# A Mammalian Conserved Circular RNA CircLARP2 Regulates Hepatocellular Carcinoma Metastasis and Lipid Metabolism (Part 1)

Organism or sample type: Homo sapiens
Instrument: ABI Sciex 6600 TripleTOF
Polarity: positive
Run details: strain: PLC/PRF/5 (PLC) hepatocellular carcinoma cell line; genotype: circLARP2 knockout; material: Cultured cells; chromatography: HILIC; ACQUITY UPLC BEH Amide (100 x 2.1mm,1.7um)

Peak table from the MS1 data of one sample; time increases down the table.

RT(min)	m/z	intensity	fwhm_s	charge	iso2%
10.05	1466.0794	6.4e6	7	1	-
10.05	757.5911	3.9e6	8	-	-
10.05	785.6275	2.6e6	5	-	-
10.06	1564.1648	9.9e6	15	-	-
10.07	633.5222	2.9e7	7	1	14
10.07	506.4922	2.0e7	6	1	-
10.07	814.5573	2.0e7	11	-	-
10.07	602.5207	2.0e7	9	-	-
10.07	778.5360	1.9e7	8	1	20
10.07	1556.1607	1.2e7	10	1	-
10.07	390.2756	9.3e6	7	-	-
10.07	698.5093	8.9e6	7	1	-
10.07	838.5563	6.8e6	14	-	-
10.07	1582.1757	6.2e6	8	1	93
10.07	1410.1172	5.9e6	15	1	-
10.07	524.5024	5.2e6	5	-	-
10.07	796.5224	4.6e6	6	-	-
10.07	292.2990	3.2e6	4	-	-
10.08	1546.1241	8.7e6	7	1	-
10.10	1544.1601	1.7e7	6	1	-
10.10	1465.1400	1.6e7	12	1	-
10.10	1489.1407	1.5e7	10	-	-
10.10	1548.0779	7.1e6	4	1	43
10.10	1494.1086	6.6e6	3	-	-
10.10	1517.0751	4.8e6	4	-	-
10.10	541.5371	3.1e6	6	-	-
10.11	1434.1236	2.0e7	7	1	-
10.11	1502.1493	1.3e7	9	-	-
10.11	780.6104	1.0e7	5	-	-
10.11	591.5330	8.8e6	10	1	-
10.11	804.5511	5.8e6	11	1	-
10.11	488.4818	4.2e6	4	-	-
10.11	832.5822	4.0e6	11	-	-
10.11	738.5393	3.3e6	9	-	-
10.12	1528.1647	1.1e7	27	-	-
10.12	815.5615	9.1e6	10	-	-
10.12	702.5861	6.5e6	8	-	-
10.14	740.5542	2.1e7	7	-	-
10.14	540.5339	8.1e6	5	-	-
10.14	848.6147	7.9e6	13	1	-
10.14	522.5232	4.2e6	6	-	-
10.15	790.5721	1.6e7	12	1	-
10.15	643.5645	6.8e6	10	-	-
10.16	1540.1717	1.8e7	9	1	-
10.16	1485.1375	8.5e6	7	-	-
10.16	737.5301	2.9e6	4	-	-
10.17	1536.1727	2.1e7	7	1	93
10.17	1510.1556	1.6e7	10	1	-
10.19	1460.1380	1.7e7	8	1	-
10.20	655.5642	1.8e7	8	1	-
10.20	609.5221	1.8e7	7	1	-
10.20	1562.1862	1.8e7	7	1	51
10.20	648.4952	6.9e6	7	-	-
10.20	1422.1198	6.1e6	9	1	-
10.20	1517.1666	5.5e6	12	-	-
10.20	1605.1977	4.9e6	11	-	-
10.20	1052.7068	4.5e6	5	-	-
10.20	757.5903	4.4e6	9	-	-
10.20	1472.1349	4.2e6	4	-	-
10.20	932.6214	4.1e6	6	-	-
10.20	644.5672	3.8e6	5	-	-
10.20	536.5022	3.6e6	7	-	-
10.20	915.5929	2.8e6	6	-	-
10.20	1656.1151	2.0e6	6	-	-
10.21	1588.2032	9.4e6	6	1	48
10.21	1566.1808	7.9e6	8	1	-
10.22	341.3042	8.6e6	6	-	-
10.22	1576.1634	2.6e6	8	-	-
10.22	1639.1130	2.3e6	3	-	-
10.23	934.6346	1.0e7	7	1	27
10.23	520.5078	3.3e6	20	-	-
10.26	911.5598	8.9e6	5	1	-
10.26	1603.1825	3.7e6	6	1	-
10.26	778.5684	3.5e6	7	-	-
10.26	1592.1940	3.5e6	5	1	-
10.26	1608.1748	3.1e6	4	-	-
10.27	830.6029	1.1e7	6	1	-
10.27	1580.1881	5.9e6	16	1	-
10.27	1452.1325	4.6e6	9	1	-
10.27	765.6178	3.3e6	4	-	-
10.28	732.6085	6.3e6	6	-	-
10.28	1565.1919	3.6e6	9	-	-
10.28	809.5845	3.5e6	5	-	-
10.28	1630.2059	3.4e6	5	-	-
10.29	856.5809	6.5e6	5	1	-
10.29	1606.1896	4.1e6	10	-	-
10.31	1552.1656	1.7e7	6	1	71
10.31	1503.1545	1.7e7	6	-	-
10.31	792.5515	1.7e7	10	1	-
10.31	1442.0923	1.6e7	6	1	42
10.31	1578.1806	1.2e7	8	1	-
10.31	1558.1163	8.7e6	4	1	-
10.31	806.5647	7.3e6	5	-	-
10.31	1619.1804	7.3e6	4	1	-
10.31	738.5414	6.9e6	6	-	-
10.31	764.6137	6.5e6	7	-	-
10.31	1568.1727	6.2e6	15	1	-
10.31	651.5326	6.2e6	10	-	-
10.31	1595.1794	5.3e6	6	-	-
10.31	547.3984	4.8e6	5	-	-
10.31	696.5743	4.5e6	6	-	-
10.31	1618.1770	4.4e6	4	-	-
10.31	877.5782	3.9e6	6	-	-
10.31	707.5392	3.8e6	9	-	-
10.31	1644.1899	3.2e6	5	-	-
10.31	721.5500	2.6e6	5	-	-
10.31	886.6333	2.2e6	6	-	-
10.33	731.5747	2.7e7	6	1	13
10.33	1508.1011	1.3e7	6	1	-
10.33	1467.0670	4.8e6	5	-	-
10.33	894.6036	4.6e6	6	-	-
10.33	1594.1832	3.3e6	9	-	-
10.34	563.5023	2.3e7	6	1	-
10.34	1398.0291	1.1e7	6	1	48
10.34	746.5110	1.1e7	6	1	-
10.34	1428.0443	4.1e6	6	1	-
10.35	361.2727	2.9e7	7	1	-
10.35	533.4917	1.5e7	7	1	-
10.35	484.2812	1.3e7	8	1	-
10.35	266.2836	1.2e7	6	-	-
10.35	1534.1154	6.5e6	5	1	-
10.35	330.2783	3.8e6	7	-	-
10.35	832.5811	3.7e6	4	-	-
10.36	627.5329	8.4e6	10	-	-
10.36	311.2571	6.4e6	7	-	-
10.36	1555.1804	6.3e6	23	-	-
10.36	279.2674	3.4e6	7	-	-
10.36	1449.1441	3.2e6	4	1	-
10.36	1479.0564	2.4e6	3	-	-
10.37	768.5516	2.3e7	11	-	-
10.37	727.5351	2.2e7	7	1	-
10.37	723.5174	1.2e7	5	-	-
10.37	1560.1289	5.3e6	7	1	-
10.37	840.5738	4.3e6	16	-	-
10.37	621.5222	3.5e6	5	-	-
10.38	754.5358	2.7e7	5	1	-
10.38	387.2883	1.4e7	6	-	-
10.38	1500.0750	9.6e6	6	1	-
10.38	741.5488	8.6e6	6	-	-
10.38	1424.0444	8.3e6	4	1	-
10.38	1454.0552	5.0e6	3	1	-
10.38	1480.0664	3.7e6	3	-	-
10.38	807.5688	3.1e6	10	-	-
10.39	1458.0860	1.8e7	5	1	39
10.39	613.5174	9.8e6	6	1	-
10.39	1452.1361	8.5e6	7	1	-
10.39	510.2967	5.3e6	6	-	-
10.39	628.5363	4.9e6	6	-	-
10.39	434.2652	2.3e6	6	-	-
10.41	769.5557	1.1e7	9	-	-
10.41	832.6199	9.6e6	5	1	-
10.41	1438.1189	8.8e6	5	1	73
10.41	390.2756	6.2e6	7	-	-
10.41	882.6036	4.3e6	8	-	-
10.42	1478.1489	2.4e7	6	1	43
10.42	756.5482	1.3e7	7	1	-
10.42	559.5067	4.6e6	5	-	-
10.43	1484.1026	2.8e7	4	1	40
10.43	1504.1652	2.5e7	5	1	61
10.43	1510.1178	2.3e7	6	1	40
10.43	756.5884	2.1e7	7	1	-
10.43	1465.1596	1.9e7	4	1	55
10.43	589.5174	1.7e7	7	1	-
10.43	1570.1757	1.2e7	7	1	59
10.43	1544.1602	1.1e7	6	1	-
10.43	1464.1305	1.0e7	5	-	-
10.43	1596.1892	7.2e6	4	1	-
10.43	1477.1428	4.2e6	4	-	-
10.43	292.2989	3.8e6	8	-	-
10.44	1532.1631	1.1e7	7	1	-
10.44	1502.1520	1.0e7	4	-	-
10.44	631.5643	9.4e6	7	-	-
10.44	780.5516	7.7e6	6	1	-
10.44	890.6548	7.0e6	4	-	-
10.44	883.6075	3.3e6	6	-	-
10.47	1491.1836	2.6e7	5	1	34
10.47	782.5645	2.4e7	8	-	-
10.47	1529.1675	1.1e7	27	1	98
10.47	872.6440	6.4e6	3	-	-
10.47	1558.1756	6.1e6	4	1	-
10.47	757.6215	5.5e6	7	-	-
10.48	782.6008	1.3e7	18	1	-
10.48	643.5641	8.9e6	5	1	-
10.50	1490.1439	8.0e6	6	-	-
10.50	217.9792	4.7e6	8	-	-
10.50	783.5685	1.0e7	10	-	-
10.50	1536.1366	3.9e6	7	-	-
10.54	792.6111	1.3e7	6	-	-
10.57	1525.1766	8.1e6	8	-	-
10.57	1466.1482	5.7e6	6	-	-
10.58	708.5782	4.3e6	6	-	-
10.58	765.5988	8.1e6	8	-	-
10.58	847.6390	5.6e6	2	-	-
10.60	793.6135	5.3e6	6	-	-
10.62	757.5899	6.3e6	3	-	-
10.63	1552.1293	1.8e7	3	1	52
10.63	701.5289	8.2e6	15	-	-
10.63	846.6351	8.7e6	11	1	-
10.63	1570.1758	8.1e6	5	1	-
10.63	1555.1845	3.8e6	4	-	-
